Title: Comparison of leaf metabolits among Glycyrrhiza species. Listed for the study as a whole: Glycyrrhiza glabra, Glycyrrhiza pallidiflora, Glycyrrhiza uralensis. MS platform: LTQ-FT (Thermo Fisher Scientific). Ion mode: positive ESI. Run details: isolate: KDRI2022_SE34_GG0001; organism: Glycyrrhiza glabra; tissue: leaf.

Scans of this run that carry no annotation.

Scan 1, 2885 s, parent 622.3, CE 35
594.3:17 593.3:27 590.3:5 589.3:10 562.3:56 561.3:100 534.3:2 533.4:5 529.2:2

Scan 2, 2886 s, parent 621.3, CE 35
594.4:3 593.3:27 589.3:10 562.3:8 561.3:100 533.3:4 487.4:2

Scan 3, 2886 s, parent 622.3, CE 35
594.4:19 593.3:27 590.3:6 589.3:10 563.3:2 562.3:65 561.3:100 534.4:3 533.4:4 529.3:2

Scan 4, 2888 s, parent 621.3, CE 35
594.4:3 593.3:26 589.3:9 562.3:8 561.3:100 533.3:5 529.2:2 487.3:2

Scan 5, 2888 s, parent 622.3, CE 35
594.3:14 593.4:26 590.3:5 589.3:10 562.3:48 561.3:100 534.3:2 533.4:4 529.3:2

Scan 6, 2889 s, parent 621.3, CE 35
594.4:2 593.3:27 589.3:10 562.3:7 561.3:100 533.3:4 529.2:2

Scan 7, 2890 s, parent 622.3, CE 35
594.3:16 593.3:27 590.3:5 589.3:10 562.3:54 561.3:100 534.4:2 533.3:4 529.2:2

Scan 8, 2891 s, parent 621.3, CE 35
594.3:3 593.3:29 589.3:10 562.2:8 561.3:100 533.3:5 529.2:2 487.2:2

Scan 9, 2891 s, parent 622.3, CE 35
594.3:23 593.3:25 590.3:7 589.3:9 563.2:2 562.3:72 561.3:100 534.3:3 533.4:5 529.2:2 487.3:2

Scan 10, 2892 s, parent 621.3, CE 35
594.3:3 593.3:29 589.3:10 562.3:8 561.3:100 533.3:5 529.3:2

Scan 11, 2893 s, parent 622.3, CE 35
594.3:20 593.3:25 590.2:7 589.3:10 563.2:2 562.3:71 561.3:100 534.3:3 533.3:5 529.2:2

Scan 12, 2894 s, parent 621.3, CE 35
594.4:2 593.3:28 589.3:10 562.2:7 561.3:100 533.3:5 529.2:2 487.3:2

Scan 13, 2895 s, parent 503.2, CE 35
488.4:4 487.7:3 471.4:4 470.3:2 462.4:5 461.2:63 446.3:3 445.2:13 435.2:100 434.1:49 427.3:2 404.2:3 389.2:6 364.2:21 363.2:14 255.2:10

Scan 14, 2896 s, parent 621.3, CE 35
593.3:28 589.3:10 562.4:6 561.3:100 533.3:5 529.2:2 487.3:2

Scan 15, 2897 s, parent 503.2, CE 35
488.1:14 471.4:7 462.3:19 461.2:100 459.1:2 445.3:23 435.3:54 434.2:15 429.4:2 405.3:4 393.4:2 375.2:3 364.2:6 363.2:7 255.2:13

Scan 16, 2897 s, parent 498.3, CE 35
481.1:47 439.3:18 425.1:40 413.1:5 393.1:6 383.1:100 369.1:17 357.0:2

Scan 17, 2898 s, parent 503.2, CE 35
488.2:7 473.4:2 471.4:8 462.3:4 461.3:100 459.3:5 446.4:2 445.2:16 435.2:26 434.3:10 433.6:5 429.3:3 393.3:2 364.2:2 363.3:2 255.1:19

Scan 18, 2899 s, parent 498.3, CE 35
481.1:48 439.2:18 425.1:40 413.2:5 393.1:6 383.1:100 369.0:16 356.9:2

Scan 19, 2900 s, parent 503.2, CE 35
488.5:3 473.0:7 471.4:5 469.7:2 462.3:6 461.3:100 458.0:2 447.6:2 446.3:3 445.2:16 435.3:15 434.2:8 433.5:4 430.2:2 429.4:3 428.5:4 283.2:4 255.1:13

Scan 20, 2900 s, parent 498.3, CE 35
481.2:49 439.2:18 425.0:43 413.1:5 393.2:6 383.2:100 369.1:16 357.1:3 327.2:2

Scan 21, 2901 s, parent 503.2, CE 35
488.3:11 471.2:10 470.2:2 462.3:10 461.2:100 446.3:3 445.2:19 435.1:13 433.8:5 429.1:5 405.1:2 389.1:3 283.1:5 255.1:12

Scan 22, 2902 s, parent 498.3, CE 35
481.2:48 439.2:16 425.1:41 413.2:5 393.2:6 383.2:100 369.2:16 357.1:2

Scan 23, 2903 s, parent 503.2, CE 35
488.2:3 471.3:7 470.4:3 462.3:10 461.3:100 459.2:3 445.1:19 435.3:19 434.4:8 433.2:3 429.4:3 428.3:3 427.0:3 405.2:3 393.2:4 255.2:12

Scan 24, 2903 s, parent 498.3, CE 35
481.2:47 439.2:16 425.2:43 413.1:5 393.1:6 383.2:100 369.1:16 357.0:2

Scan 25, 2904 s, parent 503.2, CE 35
488.3:11 473.2:4 471.2:8 469.1:2 462.3:11 461.3:100 445.2:27 435.0:14 433.6:4 429.3:4 428.2:3 427.4:4 419.2:3 405.4:2 255.2:13

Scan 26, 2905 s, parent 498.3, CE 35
481.2:46 439.2:16 425.1:41 413.1:5 393.1:6 383.1:100 369.1:16 357.1:2

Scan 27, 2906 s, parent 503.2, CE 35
488.3:6 471.3:14 462.3:5 461.2:100 448.5:2 447.3:4 446.2:3 445.1:33 435.3:15 434.3:4 433.3:2 427.2:5 393.3:2 255.1:13

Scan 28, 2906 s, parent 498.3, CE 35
481.2:47 439.2:17 425.1:43 413.1:5 393.2:7 383.2:100 369.1:16 357.0:3

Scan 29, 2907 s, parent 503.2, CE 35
488.0:8 473.1:4 471.3:5 462.2:9 461.3:100 459.4:4 447.2:5 446.2:2 445.3:15 435.2:7 434.1:8 429.2:3 428.0:2 419.2:3 416.3:3 405.3:2 255.2:18 228.1:2

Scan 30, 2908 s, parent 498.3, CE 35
481.2:47 439.2:18 425.1:41 413.1:5 393.1:6 383.1:100 369.2:17 357.1:2

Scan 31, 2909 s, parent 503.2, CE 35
488.2:12 473.1:5 471.3:7 469.1:3 462.3:4 461.3:100 459.3:2 447.3:9 446.2:2 445.2:20 435.3:13 434.2:13 433.4:6 428.4:2 427.1:3 255.2:13

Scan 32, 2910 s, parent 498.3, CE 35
481.1:52 439.2:17 425.1:42 413.2:5 393.2:6 383.1:100 369.1:15 351.3:2

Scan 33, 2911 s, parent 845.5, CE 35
827.5:29 776.4:2 775.5:3 759.4:100 747.5:10 729.4:2 707.4:3 689.3:3 683.5:2 551.3:12 535.3:13

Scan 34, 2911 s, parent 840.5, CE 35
823.3:4 822.1:3 808.6:3 785.3:3 770.7:2 765.7:2 679.4:4 549.3:100 533.3:89 448.3:2 447.5:4 315.3:2

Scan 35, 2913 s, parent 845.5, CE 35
827.5:30 776.4:3 775.4:3 759.4:100 747.4:10 729.4:3 707.5:4 689.4:3 683.4:2 551.3:12 535.3:14

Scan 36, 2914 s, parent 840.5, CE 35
823.5:3 821.6:2 785.2:4 679.5:4 549.3:100 533.4:72 447.3:2

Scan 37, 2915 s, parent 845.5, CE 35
827.5:32 776.4:3 775.5:4 759.5:100 758.9:11 747.5:11 729.4:3 707.3:3 689.3:3 683.5:3 551.3:13 535.3:15

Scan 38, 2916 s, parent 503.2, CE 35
489.3:3 488.3:9 487.5:3 473.3:9 472.3:2 471.2:11 462.4:9 461.3:100 459.5:3 458.8:2 448.2:16 447.2:93 445.2:33 435.3:7 434.3:4 433.5:3 431.9:2 428.4:4 419.4:3 406.1:3 405.1:33 389.4:3 255.1:12

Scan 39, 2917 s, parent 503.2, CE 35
488.3:8 487.3:3 473.3:11 472.5:3 471.5:6 462.2:13 461.2:98 460.6:3 459.3:2 448.3:12 447.2:100 446.4:10 445.2:38 435.2:5 434.2:4 433.4:6 427.3:2 415.5:2 406.2:4 405.3:17 255.1:13

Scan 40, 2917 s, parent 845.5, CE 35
827.5:29 776.4:2 775.5:3 759.4:100 747.4:8 729.4:2 707.4:4 689.4:2 683.5:2 551.3:12 535.3:13

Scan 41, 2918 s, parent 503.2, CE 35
488.2:11 487.3:2 473.3:8 471.2:7 462.3:10 461.2:100 460.6:8 459.3:3 448.3:10 447.2:97 446.4:6 445.2:39 435.2:5 434.1:3 405.2:30 255.1:15

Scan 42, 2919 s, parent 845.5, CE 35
827.5:30 799.4:3 776.4:3 775.4:3 759.5:100 747.4:11 729.4:3 707.5:3 689.4:3 551.3:13 535.3:14

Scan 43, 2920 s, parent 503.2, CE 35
488.2:16 473.2:3 471.3:9 470.4:3 469.5:2 462.3:11 461.2:81 459.2:4 458.2:2 448.3:8 447.2:100 446.2:3 445.2:30 435.3:4 434.2:3 433.2:4 415.4:4 406.2:2 405.3:21 298.2:8 283.2:4 255.1:18

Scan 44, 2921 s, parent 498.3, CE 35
481.2:100 439.2:27 425.1:44 413.1:6 393.2:2 383.2:52 369.2:5 357.2:2

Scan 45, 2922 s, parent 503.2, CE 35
489.1:4 488.3:28 487.6:6 473.3:10 471.2:7 462.2:10 461.2:98 448.3:7 447.3:100 446.5:13 445.2:43 434.3:2 433.3:6 429.5:4 406.2:4 405.3:20 298.2:56 296.9:3 283.1:20 270.1:11 269.1:10 256.0:3 255.1:12

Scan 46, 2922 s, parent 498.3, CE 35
481.1:100 439.2:31 425.1:49 413.1:15 393.1:4 383.2:70 369.2:8 357.2:7

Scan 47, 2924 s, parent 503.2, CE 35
489.4:3 488.2:41 473.3:4 472.4:4 471.2:10 470.3:5 462.3:5 461.3:47 460.6:3 448.3:4 447.2:38 446.2:2 445.2:26 433.4:6 430.1:2 429.1:4 405.1:13 299.1:3 298.1:100 297.1:12 283.1:38 270.2:14 269.1:25 255.2:12 239.2:3

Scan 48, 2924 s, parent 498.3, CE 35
481.2:85 439.1:39 425.1:57 413.1:30 393.1:6 383.2:100 371.2:2 369.1:14 357.1:15 355.2:2 351.2:3 315.2:3

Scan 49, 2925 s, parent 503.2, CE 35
489.2:3 488.2:44 473.2:3 471.3:7 461.3:23 459.4:2 447.3:9 445.2:18 433.2:5 405.2:2 299.3:4 298.0:100 283.1:46 270.2:13 269.1:30 255.1:7 239.2:3

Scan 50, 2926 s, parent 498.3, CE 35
481.2:63 439.2:34 425.1:50 413.1:37 393.3:8 383.2:100 381.2:2 371.2:3 369.1:14 357.1:20 355.1:3 351.2:3 327.2:2 315.2:4

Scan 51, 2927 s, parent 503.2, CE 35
489.2:4 488.2:49 471.2:5 462.3:2 461.2:15 447.3:5 445.2:17 433.3:6 429.1:2 299.1:5 298.2:100 297.4:19 284.2:3 283.1:52 270.1:13 269.1:33 255.2:6
